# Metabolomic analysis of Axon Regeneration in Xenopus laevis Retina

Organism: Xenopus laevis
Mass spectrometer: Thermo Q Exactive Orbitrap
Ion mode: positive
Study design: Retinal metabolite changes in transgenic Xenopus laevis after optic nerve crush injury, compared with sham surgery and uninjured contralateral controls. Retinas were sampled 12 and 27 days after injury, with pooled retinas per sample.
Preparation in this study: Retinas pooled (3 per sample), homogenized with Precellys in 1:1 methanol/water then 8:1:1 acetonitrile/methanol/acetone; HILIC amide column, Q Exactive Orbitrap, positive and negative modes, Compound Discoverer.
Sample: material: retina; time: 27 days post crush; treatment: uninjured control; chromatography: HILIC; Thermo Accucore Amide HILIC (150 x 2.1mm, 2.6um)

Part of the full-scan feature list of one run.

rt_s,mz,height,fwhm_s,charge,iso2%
181,369.3827,4.7e5,20,-,-
181,230.2472,4.4e5,25,-,-
181,334.3367,3.1e5,6,-,-
181,272.2939,2.2e5,8,-,-
181,156.1379,2.0e5,9,-,-
181,762.5040,1.8e5,17,-,-
181,840.5454,1.7e5,10,-,-
182,72.0813,7.3e5,43,-,-
182,106.0864,3.2e5,5,-,-
182,77.0714,1.8e5,50,-,-
183,284.3218,6.0e5,13,-,-
183,314.3236,3.1e5,21,-,-
183,143.0812,2.2e5,47,-,-
183,336.3097,2.0e5,19,-,-
183,322.1345,1.9e5,10,-,-
190,69.0453,8.8e5,6,-,-
190,284.3229,4.1e5,13,-,-
190,879.5699,2.5e5,15,-,-
191,138.0659,1.7e6,117,-,-
191,746.6036,1.4e6,4,-,-
191,735.5710,1.0e6,4,-,-
191,706.5360,4.9e5,4,-,-
191,101.0711,4.3e5,73,-,-
191,96.0559,3.4e5,84,-,-
191,81.3937,1.8e5,8,-,-
192,114.0662,1.8e5,48,-,-
193,272.1847,1.0e6,17,1,-
193,71.0245,6.9e5,41,-,-
193,878.5668,4.9e5,12,-,-
193,80.0499,2.3e5,111,-,-
195,880.5829,2.3e5,15,1,-
196,832.5827,6.6e5,15,1,-
196,759.5707,5.1e5,27,-,-
196,780.5517,4.7e5,20,1,-
196,804.5512,4.3e5,15,1,-
196,782.5678,4.2e5,20,1,-
196,810.5996,2.5e5,10,1,-
196,554.2860,1.9e5,14,-,-
197,787.6019,2.9e5,25,-,-
198,784.5835,1.9e5,28,-,-
201,84.0578,6.9e5,4,-,-
201,91.1135,3.8e5,46,-,-
202,733.5549,1.6e6,24,-,-
202,762.5877,7.1e5,24,1,-
202,786.5986,4.5e5,22,-,-
202,718.5724,2.1e5,16,-,-
203,758.5673,1.0e6,28,-,-
203,84.5083,3.2e5,24,-,-
203,730.5360,3.1e5,18,-,-
204,122.0811,1.9e5,118,-,-
205,95.0243,6.3e5,112,-,-
205,84.0812,2.1e5,125,-,-
207,83.0533,2.3e5,5,-,-
208,734.5680,2.0e6,21,1,12
208,69.0453,5.9e5,34,-,-
208,706.5361,3.6e5,22,1,-
209,248.2213,1.5e6,18,1,-
209,746.6035,1.1e6,23,1,13
209,86.0968,7.8e5,14,-,-
209,788.6147,5.5e5,22,1,12
209,136.1118,4.6e5,30,1,-
211,82.0485,6.6e5,55,-,-
211,704.5761,2.4e5,3,-,-
211,83.0690,1.9e5,6,-,-
214,83.0565,2.8e5,10,-,-
216,199.0006,1.8e5,22,-,-
217,526.2912,2.5e6,20,1,4
217,378.1969,7.3e5,7,1,-
217,155.1175,6.5e5,37,1,-
217,195.1487,6.4e5,13,1,-
217,127.1228,3.9e5,31,-,-
217,880.5095,2.9e5,13,1,-
217,146.1172,2.7e5,13,-,-
217,216.1952,2.6e5,8,-,-
217,500.2756,2.6e5,6,1,-
217,282.3147,2.3e5,14,-,-
217,502.2913,2.2e5,21,1,-
217,124.1119,1.8e5,43,-,-
222,104.1072,1.4e6,19,-,-
227,522.3539,1.7e6,18,1,4
227,125.1072,1.6e6,48,-,-
227,143.1176,5.8e5,29,-,-
227,703.5728,4.5e5,10,1,-
227,542.3225,2.9e5,18,1,-
227,171.1487,2.5e5,24,-,-
227,544.3382,2.5e5,18,1,-
227,836.5406,2.4e5,24,1,-
227,210.1595,1.8e5,16,-,-
228,113.1073,2.0e6,7,-,-
228,118.1226,1.2e6,8,-,-
228,158.1535,6.6e5,8,-,-
231,111.0917,2.0e6,18,-,-
232,152.0563,1.7e6,5,1,-
233,496.3382,9.7e5,20,1,-
233,494.3226,7.4e5,20,1,-
233,88.1124,3.1e5,23,-,-
235,152.0563,1.9e6,8,1,-
235,158.1536,1.1e6,7,1,-
235,197.1140,2.8e5,18,-,-
236,97.0763,1.4e6,42,1,-
237,222.1693,7.3e5,95,-,-
238,71.0245,4.4e5,17,-,-
238,135.1140,3.3e5,4,-,-
244,153.0897,1.2e6,6,-,-
245,152.0563,1.4e6,4,-,-
246,158.1535,1.5e6,10,-,-
246,129.1020,9.2e5,55,-,-
246,84.0578,6.0e5,6,-,-
246,246.2056,5.6e5,5,1,-
246,168.1127,4.7e5,37,1,-
246,141.1018,4.2e5,17,1,-
246,182.1283,3.8e5,14,-,-
246,83.0564,2.1e5,4,-,-
246,99.0919,2.0e5,35,-,-
246,170.1283,1.9e5,27,-,-
246,83.0681,1.8e5,4,-,-
247,155.0867,5.4e5,7,-,-
250,141.1382,8.3e5,23,-,-
250,158.1535,7.0e5,9,-,-
250,152.0563,5.9e5,6,-,-
251,84.0578,6.1e5,8,-,-
251,83.0564,2.6e5,7,-,-
252,153.0897,2.0e6,8,-,-
252,119.1259,1.1e6,25,1,-
252,141.1018,3.3e5,21,-,-
253,155.0867,6.8e5,6,-,-
253,570.2809,4.1e5,23,-,-
256,337.1452,1.9e6,15,1,-
256,100.0871,1.0e6,26,-,-
256,104.1071,8.4e5,9,-,-
256,117.1134,8.0e5,18,1,-
256,96.0640,6.8e5,23,-,-
256,168.1257,6.8e5,15,1,31
256,71.0245,4.4e5,48,-,-
256,212.1518,4.2e5,10,-,-
256,160.1328,2.4e5,20,-,-
257,254.1590,4.9e5,28,1,-
261,211.1363,1.2e6,10,1,-
261,131.0813,3.4e5,9,-,-
261,181.0279,2.1e5,5,-,-
263,90.0917,5.6e5,31,-,-
263,101.0711,3.9e5,41,-,-
263,122.0963,3.6e5,57,1,-
267,225.0713,2.0e5,22,1,16
269,222.0543,2.5e5,24,-,-
270,241.0488,7.9e5,25,1,-
270,90.0917,6.0e5,8,-,-
270,131.0813,3.8e5,21,-,-
270,124.0967,1.8e5,67,-,-
270,169.1331,1.7e5,22,-,-
272,222.1693,5.9e5,15,-,-
273,82.0485,5.7e5,14,-,-
273,91.1135,2.3e5,20,-,-
274,197.0003,2.1e5,9,-,-
276,83.0573,2.3e5,4,-,-
277,181.0279,2.7e5,22,-,-
280,323.2240,1.8e6,10,1,-
280,97.0763,9.1e5,10,-,-
280,196.0034,7.7e5,24,-,-
280,134.1173,7.3e5,22,1,-
280,157.0968,4.3e5,21,1,-
280,196.1440,3.3e5,13,1,-
280,85.0764,3.2e5,14,-,-
280,278.0663,3.0e5,6,2,-
280,237.0297,2.4e5,21,-,-
280,199.0006,2.0e5,41,-,-
280,183.1618,1.8e5,13,-,-
281,116.1070,3.4e5,87,-,-
284,101.0711,3.2e5,19,-,-
285,90.0917,7.0e5,27,1,-
285,84.0578,5.1e5,18,-,-
290,222.1693,5.6e5,8,-,-
291,240.1798,3.6e5,6,-,-
295,83.0622,3.7e5,5,-,-
298,138.1217,9.4e5,9,-,-
299,75.1003,2.3e6,4,1,-
299,106.0864,2.0e6,6,1,-
299,105.1105,1.1e6,4,1,-
299,111.0918,1.1e6,4,-,-
299,97.0763,8.4e5,4,1,-
299,202.1797,5.5e5,4,1,-
299,134.1173,5.5e5,5,-,-
299,256.2991,5.0e5,4,1,-
299,130.1589,4.4e5,5,1,-
299,182.1899,4.1e5,5,-,-
299,86.0968,4.0e5,4,-,-
299,332.3302,4.0e5,5,1,-
299,337.1454,4.0e5,5,1,-
299,304.2990,3.8e5,4,1,-
299,298.3096,3.5e5,4,1,-
299,196.2055,3.5e5,5,1,-
299,301.2841,3.4e5,5,1,-
299,139.1227,3.0e5,4,1,-
299,153.0898,3.0e5,4,-,-
299,84.0578,3.0e5,4,-,-
299,85.0765,2.7e5,4,-,-
299,69.0453,2.7e5,7,-,-
299,168.1128,2.6e5,7,-,-
299,352.1814,2.5e5,4,1,-
299,329.3153,2.2e5,5,1,-
